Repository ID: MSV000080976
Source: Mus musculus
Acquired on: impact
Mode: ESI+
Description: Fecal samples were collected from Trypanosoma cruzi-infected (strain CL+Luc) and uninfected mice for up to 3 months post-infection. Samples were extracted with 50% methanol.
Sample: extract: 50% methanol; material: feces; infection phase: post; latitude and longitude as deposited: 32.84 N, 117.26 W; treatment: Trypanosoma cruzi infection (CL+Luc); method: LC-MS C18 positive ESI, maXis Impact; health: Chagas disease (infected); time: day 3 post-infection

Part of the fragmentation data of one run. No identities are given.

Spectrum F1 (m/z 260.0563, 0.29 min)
MZ	Rel. Int. (%)
184.079	44
161.035	29
147.019	92
143.024	28
129.009	38
125.005	100
119.025	28
104.114	76
86.103	37
84.088	36

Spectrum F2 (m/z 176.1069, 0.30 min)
MZ	Rel. Int. (%)
159.082	15
143.026	9
131.024	12
130.104	14
119.023	9
116.076	10
114.062	10
113.077	46
86.999	9
70.073	100

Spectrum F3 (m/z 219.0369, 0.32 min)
MZ	Rel. Int. (%)
162.998	19
161.034	19
147.020	100
143.025	31
137.035	31
131.025	28
129.009	55
119.025	83
113.015	18
101.014	47

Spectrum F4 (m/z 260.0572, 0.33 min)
MZ	Rel. Int. (%)
192.992	25
190.993	38
173.035	22
162.999	24
161.036	37
147.019	100
143.023	21
129.009	75
119.025	26
104.113	17

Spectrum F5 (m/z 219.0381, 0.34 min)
MZ	Rel. Int. (%)
190.994	15
162.999	22
161.034	25
147.019	100
143.025	28
137.036	25
131.024	22
129.009	58
119.025	84
101.015	44

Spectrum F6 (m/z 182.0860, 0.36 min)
MZ	Rel. Int. (%)
149.035	20
147.050	10
136.081	72
131.026	16
123.050	47
119.055	63
107.055	13
105.051	12
95.056	47
91.061	100

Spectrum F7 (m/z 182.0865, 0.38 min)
MZ	Rel. Int. (%)
149.035	17
147.050	10
136.081	69
131.025	15
123.050	49
119.055	65
107.056	23
105.051	10
95.056	48
91.061	100

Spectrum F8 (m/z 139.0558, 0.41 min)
MZ	Rel. Int. (%)
139.056	19
137.052	32
121.046	60
119.041	18
110.041	23
97.046	6
95.067	23
94.056	8
93.052	100
81.052	19

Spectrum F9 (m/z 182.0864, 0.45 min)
MZ	Rel. Int. (%)
149.036	7
147.050	8
136.082	65
123.050	52
119.055	56
107.056	19
105.051	12
95.056	45
92.065	6
91.061	100

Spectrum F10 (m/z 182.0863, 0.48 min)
MZ	Rel. Int. (%)
147.050	8
136.082	63
131.024	6
123.050	46
119.055	62
118.071	8
107.056	22
105.051	14
95.056	45
91.061	100

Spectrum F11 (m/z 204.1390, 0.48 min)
MZ	Rel. Int. (%)
204.139	46
200.995	14
195.039	16
182.987	22
158.134	100
157.006	13
144.071	15
138.997	15
128.991	13
71.066	17

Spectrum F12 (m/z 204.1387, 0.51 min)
MZ	Rel. Int. (%)
204.139	39
200.995	17
195.039	14
182.985	29
158.134	100
157.006	17
144.071	11
138.997	19
110.982	10
84.052	11

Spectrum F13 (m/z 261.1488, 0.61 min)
MZ	Rel. Int. (%)
213.130	17
195.118	24
148.067	16
147.020	15
132.108	31
102.061	18
98.981	19
86.104	100
84.088	83
84.049	17

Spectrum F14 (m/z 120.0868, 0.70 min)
MZ	Rel. Int. (%)
120.086	16
118.072	6
105.051	62
104.065	8
103.061	100
102.052	11
96.061	5
95.056	30
91.061	45
77.046	22

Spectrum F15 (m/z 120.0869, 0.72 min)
MZ	Rel. Int. (%)
120.087	16
118.070	9
105.051	63
104.064	10
103.061	100
102.053	8
95.056	40
93.074	5
91.062	49
77.046	33

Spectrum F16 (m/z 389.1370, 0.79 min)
MZ	Rel. Int. (%)
204.091	2
167.094	8
166.092	54
162.060	10
149.066	6
138.061	4
131.056	5
121.090	11
120.087	100
103.061	2

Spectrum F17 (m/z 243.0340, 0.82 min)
MZ	Rel. Int. (%)
226.040	9
208.033	20
190.025	7
172.010	7
162.060	100
144.050	9
134.067	12
120.087	13
110.079	12
84.087	9

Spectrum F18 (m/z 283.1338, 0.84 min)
MZ	Rel. Int. (%)
177.056	12
166.078	18
165.059	27
153.047	21
152.063	57
141.107	12
136.080	47
123.098	14
120.087	100
84.088	11

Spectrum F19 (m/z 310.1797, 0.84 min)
MZ	Rel. Int. (%)
310.180	8
257.020	9
256.016	40
238.007	100
219.997	39
213.128	52
201.990	9
136.082	17
120.087	13
70.072	23

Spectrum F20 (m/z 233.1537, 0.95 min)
MZ	Rel. Int. (%)
216.945	75
198.936	56
186.082	23
132.108	43
120.088	24
116.077	22
110.077	45
86.104	100
84.087	44
74.068	73

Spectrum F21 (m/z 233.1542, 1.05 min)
MZ	Rel. Int. (%)
216.946	41
198.934	22
187.148	18
174.990	13
134.087	11
132.108	28
98.983	11
86.103	96
84.088	15
74.068	100

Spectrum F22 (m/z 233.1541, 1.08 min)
MZ	Rel. Int. (%)
216.946	39
198.937	32
186.940	9
169.137	16
146.068	10
132.108	23
86.105	50
84.089	16
84.050	13
74.068	100

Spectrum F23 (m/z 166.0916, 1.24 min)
MZ	Rel. Int. (%)
142.990	6
121.091	8
120.087	100
117.063	6
105.051	9
103.060	70
95.056	9
93.076	8
91.061	8
84.966	14

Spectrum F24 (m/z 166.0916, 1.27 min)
MZ	Rel. Int. (%)
121.091	5
120.087	100
117.064	7
105.051	10
104.065	4
103.061	59
95.056	7
93.077	8
91.060	7
84.967	17

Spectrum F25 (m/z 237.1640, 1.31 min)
MZ	Rel. Int. (%)
234.955	100
220.137	14
216.945	17
204.951	9
203.942	15
198.935	11
186.941	11
183.917	10
169.939	12
107.056	29

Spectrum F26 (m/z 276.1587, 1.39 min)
MZ	Rel. Int. (%)
252.967	37
236.952	7
235.955	10
234.955	100
216.945	17
213.927	5
198.934	8
136.082	15
119.056	6
86.104	9

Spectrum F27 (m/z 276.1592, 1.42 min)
MZ	Rel. Int. (%)
253.965	4
252.967	33
236.953	7
235.955	8
234.956	100
216.947	13
198.935	6
136.081	17
132.106	5
91.061	4

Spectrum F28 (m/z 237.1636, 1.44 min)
MZ	Rel. Int. (%)
234.956	100
220.138	15
216.946	17
201.925	10
198.935	15
186.941	12
185.932	9
169.939	12
149.065	11
107.056	64

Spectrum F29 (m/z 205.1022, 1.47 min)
MZ	Rel. Int. (%)
184.975	21
174.991	38
170.067	17
156.980	17
146.066	100
144.086	35
143.078	35
132.086	22
130.071	18
118.071	79

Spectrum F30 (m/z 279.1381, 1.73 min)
MZ	Rel. Int. (%)
236.955	4
235.956	9
137.084	5
136.081	100
123.083	5
119.056	14
116.076	22
100.082	9
91.061	17
70.073	6

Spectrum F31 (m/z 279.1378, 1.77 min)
MZ	Rel. Int. (%)
236.955	6
235.958	8
234.955	4
137.084	4
136.082	100
119.056	16
116.077	18
100.081	3
91.062	14
70.074	6

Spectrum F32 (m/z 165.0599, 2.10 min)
MZ	Rel. Int. (%)
142.990	19
133.986	19
124.979	5
124.095	5
123.049	7
121.036	6
102.977	12
84.967	100

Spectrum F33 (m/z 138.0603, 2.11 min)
MZ	Rel. Int. (%)
138.061	100
136.046	3
124.045	11
111.038	4
108.050	16
96.052	35
80.056	8
79.049	33
78.041	44

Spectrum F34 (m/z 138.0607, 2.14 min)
MZ	Rel. Int. (%)
138.061	100
124.044	14
111.037	3
109.058	2
108.051	8
96.051	26
95.045	3
80.056	4
79.049	22
78.041	25

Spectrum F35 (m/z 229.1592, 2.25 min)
MZ	Rel. Int. (%)
200.950	10
185.976	6
174.994	8
137.065	5
130.069	9
116.076	100
110.079	7
86.104	56
72.089	13
70.073	29

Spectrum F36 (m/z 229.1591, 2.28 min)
MZ	Rel. Int. (%)
176.992	7
174.985	6
149.067	5
123.053	6
116.076	100
110.078	8
86.104	68
84.967	6
72.088	26
70.073	35

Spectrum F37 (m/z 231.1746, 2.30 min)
MZ	Rel. Int. (%)
200.951	5
158.934	4
130.090	7
117.082	6
116.077	100
87.106	5
86.103	44
84.966	7
72.089	75
70.073	34

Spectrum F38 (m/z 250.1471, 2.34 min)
MZ	Rel. Int. (%)
250.148	5
234.955	61
216.947	11
179.080	5
157.086	5
137.065	100
110.078	8
107.054	7
86.102	6
84.087	5

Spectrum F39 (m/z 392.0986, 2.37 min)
MZ	Rel. Int. (%)
392.099	100
332.077	10
228.021	8
212.108	10
195.085	8
179.038	9
151.047	10
130.071	8
110.078	8
84.089	8

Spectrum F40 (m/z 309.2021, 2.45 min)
MZ	Rel. Int. (%)
309.204	27
266.190	30
265.214	18
264.211	55
262.196	15
221.169	37
220.184	7
138.117	12
137.113	100
84.087	7

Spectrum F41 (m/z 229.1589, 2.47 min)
MZ	Rel. Int. (%)
183.034	3
175.986	4
163.080	3
149.067	5
116.076	100
110.078	5
86.104	38
84.089	7
72.088	7
70.073	41

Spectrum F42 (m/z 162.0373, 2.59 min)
MZ	Rel. Int. (%)
148.045	6
145.057	15
144.051	64
134.066	38
133.058	11
117.061	16
116.056	100
107.056	13
106.072	9
89.045	42

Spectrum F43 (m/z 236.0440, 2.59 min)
MZ	Rel. Int. (%)
228.057	11
220.034	11
210.049	13
178.055	12
162.060	100
161.053	19
144.051	22
134.066	12
133.058	11
116.056	9

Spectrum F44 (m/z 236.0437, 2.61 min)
MZ	Rel. Int. (%)
228.060	11
220.034	11
210.048	14
192.041	8
163.064	10
162.061	100
161.052	10
144.050	21
134.065	18
116.055	9

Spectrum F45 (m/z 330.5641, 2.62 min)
MZ	Rel. Int. (%)
282.032	39
264.022	16
256.053	14
254.037	7
238.043	13
220.033	9
210.048	8
202.023	6
163.063	9
162.060	100

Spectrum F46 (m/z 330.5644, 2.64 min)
MZ	Rel. Int. (%)
282.032	41
264.022	16
256.053	15
254.038	8
238.043	15
228.058	7
220.033	9
210.049	8
163.064	9
162.060	100

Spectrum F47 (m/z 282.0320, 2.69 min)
MZ	Rel. Int. (%)
282.030	24
264.023	14
214.102	26
171.096	14
162.062	31
147.098	48
137.066	100
120.086	13
110.077	15
86.103	21

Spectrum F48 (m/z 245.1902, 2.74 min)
MZ	Rel. Int. (%)
238.044	34
228.058	15
220.032	16
210.048	27
162.061	100
144.051	19
134.066	17
123.124	14
120.087	14
86.103	47

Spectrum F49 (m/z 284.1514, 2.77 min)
MZ	Rel. Int. (%)
284.151	42
260.106	28
214.102	100
186.109	24
185.100	18
171.095	21
162.062	29
159.097	29
156.074	17
134.102	24

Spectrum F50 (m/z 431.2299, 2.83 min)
MZ	Rel. Int. (%)
269.130	31
242.031	32
229.158	30
156.081	60
147.119	34
136.082	27
130.092	25
120.087	100
110.077	49
70.074	28

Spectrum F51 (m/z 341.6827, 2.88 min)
MZ	Rel. Int. (%)
324.135	12
306.121	10
253.100	7
252.114	7
221.108	9
207.092	6
162.060	14
156.082	8
110.077	100
86.103	22

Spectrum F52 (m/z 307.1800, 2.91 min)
MZ	Rel. Int. (%)
307.181	22
221.048	14
175.124	18
137.066	31
128.078	11
112.093	93
110.077	20
86.103	29
84.089	13
70.073	100

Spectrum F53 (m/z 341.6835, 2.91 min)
MZ	Rel. Int. (%)
324.133	13
306.126	15
207.091	8
166.057	10
162.061	11
156.082	11
141.108	10
136.082	10
110.077	100
86.104	29

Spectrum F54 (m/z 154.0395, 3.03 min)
MZ	Rel. Int. (%)
146.065	74
145.060	8
134.030	6
132.050	34
130.069	24
129.062	100
128.056	87
117.063	7
104.057	10
102.053	13

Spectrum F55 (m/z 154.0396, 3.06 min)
MZ	Rel. Int. (%)
146.066	50
144.051	8
133.058	7
132.049	48
130.071	27
129.062	100
128.056	72
117.064	7
104.058	6
102.052	7

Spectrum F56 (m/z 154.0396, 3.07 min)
MZ	Rel. Int. (%)
146.065	51
145.058	12
133.056	8
132.050	40
130.069	29
129.064	100
128.055	88
117.063	10
104.057	9
102.052	13

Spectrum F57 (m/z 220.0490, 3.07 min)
MZ	Rel. Int. (%)
202.025	36
184.014	12
183.031	11
174.028	10
162.060	13
156.062	16
146.066	100
130.069	15
128.055	32
107.056	16

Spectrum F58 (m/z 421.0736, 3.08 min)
MZ	Rel. Int. (%)
339.231	16
284.046	19
266.038	100
248.027	42
240.058	15
238.043	16
230.016	14
186.027	10
146.066	19
136.082	31

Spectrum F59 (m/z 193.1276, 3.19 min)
MZ	Rel. Int. (%)
147.068	10
146.066	100
133.106	23
132.051	15
131.092	5
129.057	6
128.055	45
118.070	8
105.076	11
91.061	11

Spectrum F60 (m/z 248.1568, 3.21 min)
MZ	Rel. Int. (%)
226.099	14
225.096	100
210.073	17
155.124	62
131.056	12
113.078	13
112.119	22
107.056	13
91.061	10
84.088	14
